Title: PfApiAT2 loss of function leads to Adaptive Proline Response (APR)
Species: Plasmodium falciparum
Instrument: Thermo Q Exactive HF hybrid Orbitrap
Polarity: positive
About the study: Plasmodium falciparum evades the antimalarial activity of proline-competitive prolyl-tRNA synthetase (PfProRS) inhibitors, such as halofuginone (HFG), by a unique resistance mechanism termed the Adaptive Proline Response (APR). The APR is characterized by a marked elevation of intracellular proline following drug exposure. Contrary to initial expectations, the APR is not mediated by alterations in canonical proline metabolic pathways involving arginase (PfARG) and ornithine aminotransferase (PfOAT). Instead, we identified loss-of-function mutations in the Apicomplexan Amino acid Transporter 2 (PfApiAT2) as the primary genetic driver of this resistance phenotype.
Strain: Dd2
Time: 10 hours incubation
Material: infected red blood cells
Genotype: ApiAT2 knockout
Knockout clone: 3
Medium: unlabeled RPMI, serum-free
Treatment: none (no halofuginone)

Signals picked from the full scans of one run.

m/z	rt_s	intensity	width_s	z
410.412	284	3.2e5	7	-
744.450	284	2.6e5	10	-
128.143	285	5.1e5	5	-
407.412	285	3.2e6	7	1
187.218	285	2.1e6	2	1
186.512	285	5.1e5	6	-
142.159	285	5.0e5	3	-
212.074	285	4.0e5	4	-
348.289	285	1.7e6	9	1
86.096	285	1.0e6	6	-
185.934	285	5.5e5	6	-
230.247	285	5.0e5	5	-
715.061	285	2.8e5	5	-
131.162	287	2.6e6	6	-
244.263	287	7.8e5	6	-
336.052	287	4.2e5	15	-
239.149	287	1.1e6	10	-
228.268	287	1.0e6	9	1
200.201	287	8.4e5	9	-
218.211	287	5.2e5	7	-
71.081	287	3.4e5	6	-
312.362	287	3.2e5	3	-
265.003	287	2.5e5	7	-
214.079	288	2.6e5	2	-
477.300	288	4.6e5	6	2
171.185	288	2.6e5	16	-
367.237	288	5.7e5	3	-
274.274	288	2.9e5	7	-
290.295	288	2.8e5	3	-
98.512	289	6.2e5	2	-
178.054	289	3.9e5	6	-
381.253	289	3.5e5	3	1
116.034	289	1.1e6	3	-
159.040	289	2.1e6	6	1
144.982	290	1.5e6	5	1
104.107	290	7.8e5	2	-
338.341	290	3.5e5	2	-
88.039	290	1.4e6	6	-
131.045	290	4.5e5	6	-
215.088	290	2.7e5	12	-
144.982	290	1.3e6	2	1
98.512	290	4.1e5	1	-
138.043	291	6.3e5	1	-
199.032	291	4.5e5	6	-
124.087	291	1.4e6	4	-
261.130	291	4.3e5	10	-
230.140	292	1.9e6	15	1
298.310	292	1.4e6	9	1
169.069	292	1.0e6	7	-
151.058	292	1.0e6	4	-
300.325	292	3.7e5	11	1
144.138	292	3.0e5	11	-
123.081	292	2.6e5	15	-
139.123	292	2.6e5	11	-
158.096	293	9.6e5	4	1
119.035	293	5.6e5	2	-
83.060	293	5.5e5	13	-
138.042	293	2.6e6	2	-
175.071	294	8.4e5	11	-
551.345	294	5.0e5	6	2
104.107	294	1.3e6	2	-
119.035	294	8.4e5	2	-
288.289	294	6.5e5	2	-
98.512	294	6.4e5	5	-
338.341	294	5.5e5	2	-
182.103	294	5.0e5	7	-
172.956	294	3.5e5	2	-
110.020	294	3.4e5	2	-
131.930	294	2.6e5	2	-
102.128	295	3.2e6	10	-
159.027	295	9.5e5	8	-
100.112	295	2.8e5	14	-
142.122	295	2.6e5	14	-
146.154	295	7.0e5	13	1
139.052	295	3.0e5	6	-
119.035	295	5.8e5	1	-
110.035	295	5.4e5	7	-
196.094	295	5.1e5	7	-
788.477	296	5.2e5	6	-
189.087	296	3.1e5	11	-
165.113	296	8.4e5	10	-
137.051	297	1.1e6	5	-
111.092	297	2.9e5	9	-
122.097	298	1.6e6	9	1
119.035	298	4.5e5	2	-
83.060	299	4.6e5	3	-
165.113	300	8.8e5	3	-
491.422	300	6.0e5	2	1
718.537	300	4.1e5	2	1
742.537	300	3.4e5	2	1
720.552	300	3.1e5	2	1
269.088	300	2.7e5	7	-
746.568	300	2.5e5	2	-
463.390	300	2.0e6	2	1
760.584	300	2.7e5	3	1
147.076	301	3.4e5	15	-
339.289	301	1.9e6	3	1
651.533	301	1.9e6	3	1
494.408	301	1.2e6	2	1
522.439	301	7.3e5	2	1
